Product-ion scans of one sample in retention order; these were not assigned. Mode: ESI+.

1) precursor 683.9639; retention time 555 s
abundant (over 30%): 171.139, 401.230, 402.236, 681.562, 683.961
less abundant (10 to 30%): 167.106, 172.143, 249.111, 399.210, 403.241, 431.276, 528.413, 680.511, 681.016

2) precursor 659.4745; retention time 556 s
abundant (over 30%): 171.138
less abundant (10 to 30%): 172.142, 345.204, 659.471
low abundance (up to 10%): 133.086, 173.142, 249.109, 333.185, 347.228, 377.221, 403.244, 533.415, 656.501, 657.511

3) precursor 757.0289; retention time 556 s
abundant (over 30%): 757.030
less abundant (10 to 30%): 173.154, 283.265
low abundance (up to 10%): 115.112, 117.090, 231.196, 284.268, 289.232, 311.294, 377.214, 387.270, 429.281, 445.316, 754.550

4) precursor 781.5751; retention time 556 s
abundant (over 30%): 283.264
less abundant (10 to 30%): 284.267, 311.294
low abundance (up to 10%): 177.111, 203.126, 289.166, 312.297, 333.186, 377.219, 421.242, 501.280, 778.569, 779.586, 781.577

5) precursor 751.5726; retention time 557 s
abundant (over 30%): 115.111, 173.153, 231.196
less abundant (10 to 30%): 117.091, 174.157, 175.133, 227.199, 233.176, 371.240, 429.276, 487.324, 543.374, 748.531, 749.559

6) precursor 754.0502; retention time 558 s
abundant (over 30%): 173.154, 231.195, 751.600
less abundant (10 to 30%): 115.111, 117.091, 175.133, 214.156, 227.200, 233.174, 283.263, 371.243, 429.280, 487.324, 543.385

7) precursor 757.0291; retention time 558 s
abundant (over 30%): 757.029
less abundant (10 to 30%): 173.155, 283.263
low abundance (up to 10%): 115.112, 117.090, 185.133, 231.196, 232.198, 284.265, 311.292, 369.256, 429.280, 488.321, 543.376

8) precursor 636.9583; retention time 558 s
abundant (over 30%): 171.138
less abundant (10 to 30%): 172.140
low abundance (up to 10%): 87.043, 99.044, 109.103, 167.100, 209.114, 309.276, 333.185, 411.366, 412.367, 421.234, 634.409, 634.479

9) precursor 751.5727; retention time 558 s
abundant (over 30%): 115.111, 117.091, 173.153, 231.195
less abundant (10 to 30%): 175.132, 214.156, 227.201, 233.173, 311.223, 371.242, 429.279, 445.314, 679.466, 749.554

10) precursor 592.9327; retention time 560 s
abundant (over 30%): 171.138
less abundant (10 to 30%): 172.143
low abundance (up to 10%): 80.056, 89.059, 127.109, 167.106, 173.141, 177.109, 310.310, 378.228, 534.409, 589.448, 590.467, 591.351

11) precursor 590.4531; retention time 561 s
abundant (over 30%): 171.138
low abundance (up to 10%): 87.046, 104.012, 109.097, 117.090, 147.119, 172.142, 199.164, 299.253, 303.219, 305.171, 513.389, 522.426, 588.546

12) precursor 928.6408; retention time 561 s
abundant (over 30%): 87.043, 175.132, 203.127, 261.172, 417.254, 925.641, 928.640
less abundant (10 to 30%): 117.093, 145.087, 193.128, 209.115, 289.151, 319.213, 926.637

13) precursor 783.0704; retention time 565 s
abundant (over 30%): 115.113, 117.091, 173.154, 174.156, 185.132, 214.153, 231.197, 255.226, 289.237, 371.242, 429.283, 487.325, 501.284
less abundant (10 to 30%): 543.385

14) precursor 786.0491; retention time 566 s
abundant (over 30%): 786.050
low abundance (up to 10%): 115.111, 117.091, 173.155, 231.195, 255.229, 283.263, 309.282, 427.309, 501.282, 545.359, 560.435, 563.375, 783.553

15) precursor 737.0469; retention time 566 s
abundant (over 30%): 283.263, 284.267
less abundant (10 to 30%): 311.295
low abundance (up to 10%): 133.083, 177.110, 312.293, 377.214, 421.252, 449.284, 450.294, 733.564, 734.559, 735.454, 735.545

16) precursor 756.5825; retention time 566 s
abundant (over 30%): 283.263, 284.266
less abundant (10 to 30%): 471.312, 753.617
low abundance (up to 10%): 117.091, 177.114, 283.181, 303.224, 377.217, 443.236, 447.289, 469.292, 753.035, 753.567

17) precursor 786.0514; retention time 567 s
abundant (over 30%): 786.050
low abundance (up to 10%): 115.112, 117.094, 135.118, 173.152, 214.154, 231.195, 311.215, 371.243, 429.287, 445.327, 501.280, 783.538, 783.592

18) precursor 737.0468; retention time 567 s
abundant (over 30%): 283.263
less abundant (10 to 30%): 284.266, 311.294
low abundance (up to 10%): 109.100, 133.086, 281.246, 333.188, 377.214, 411.363, 465.268, 733.555, 734.555, 735.446, 737.042

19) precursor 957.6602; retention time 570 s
abundant (over 30%): 87.045, 117.091, 175.130, 203.126, 221.136, 291.215, 319.213, 417.245, 533.337, 954.701, 955.698
less abundant (10 to 30%): 229.143, 765.500, 953.672

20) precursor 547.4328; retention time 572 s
abundant (over 30%): 263.163
less abundant (10 to 30%): 264.166, 547.430
low abundance (up to 10%): 101.069, 217.124, 265.173

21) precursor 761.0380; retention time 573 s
abundant (over 30%): 199.170
less abundant (10 to 30%): 200.174, 283.267, 311.288, 445.290, 757.558, 761.033
low abundance (up to 10%): 227.126, 313.199, 376.193, 377.215, 408.263, 467.822, 475.302

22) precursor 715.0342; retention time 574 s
abundant (over 30%): 199.170, 283.263
less abundant (10 to 30%): 200.175, 284.265, 311.296, 713.529
low abundance (up to 10%): 133.085, 177.111, 312.300, 333.189, 377.212, 401.228, 421.243, 431.278

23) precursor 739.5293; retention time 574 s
abundant (over 30%): 199.169
less abundant (10 to 30%): 177.111, 200.174, 283.263, 739.527
low abundance (up to 10%): 133.085, 155.139, 255.232, 284.269, 309.283, 333.188, 377.216, 573.447, 736.448

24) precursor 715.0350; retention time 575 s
abundant (over 30%): 199.169, 283.263
less abundant (10 to 30%): 284.267, 311.294
low abundance (up to 10%): 133.086, 177.113, 200.174, 333.191, 377.216, 403.246, 421.241, 429.259, 431.276, 713.532

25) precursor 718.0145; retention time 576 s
abundant (over 30%): 199.170, 283.264, 718.012
less abundant (10 to 30%): 200.174, 284.267, 311.295, 431.277, 715.539
low abundance (up to 10%): 131.070, 177.114, 239.239, 255.233, 333.188, 377.217

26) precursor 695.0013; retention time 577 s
abundant (over 30%): 199.169
less abundant (10 to 30%): 133.085, 200.174, 283.263, 309.281, 311.295
low abundance (up to 10%): 255.233, 284.269, 312.298, 385.239, 386.233, 413.264, 691.502, 692.464

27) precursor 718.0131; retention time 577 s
abundant (over 30%): 283.263, 718.014
less abundant (10 to 30%): 255.235, 284.265, 431.274, 715.544
low abundance (up to 10%): 199.168, 311.295, 333.186, 377.207, 403.236, 421.241, 433.293, 716.492

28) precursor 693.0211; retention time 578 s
abundant (over 30%): 199.169, 283.263, 309.277
less abundant (10 to 30%): 200.175, 284.270, 310.283, 311.294, 377.219, 690.504, 690.540, 691.508
low abundance (up to 10%): 239.241, 255.231, 312.296

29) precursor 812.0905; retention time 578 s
abundant (over 30%): 115.111, 171.139, 173.153, 227.200, 283.263
less abundant (10 to 30%): 117.090, 174.158, 175.136, 214.155, 231.194, 255.233, 284.267, 371.243, 429.284

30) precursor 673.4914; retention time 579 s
abundant (over 30%): 199.170, 673.499
less abundant (10 to 30%): 200.174, 283.264, 389.230, 671.518
low abundance (up to 10%): 117.092, 133.087, 333.183, 347.221, 361.237, 363.214, 377.225, 670.444

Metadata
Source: Homo sapiens
MS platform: maXis
Method: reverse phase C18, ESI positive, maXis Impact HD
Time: clinic visit
Extract: methanol 100%
Clinical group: transplant recipients, chronic illness
Material: face skin swab
Side: Left
Treatment: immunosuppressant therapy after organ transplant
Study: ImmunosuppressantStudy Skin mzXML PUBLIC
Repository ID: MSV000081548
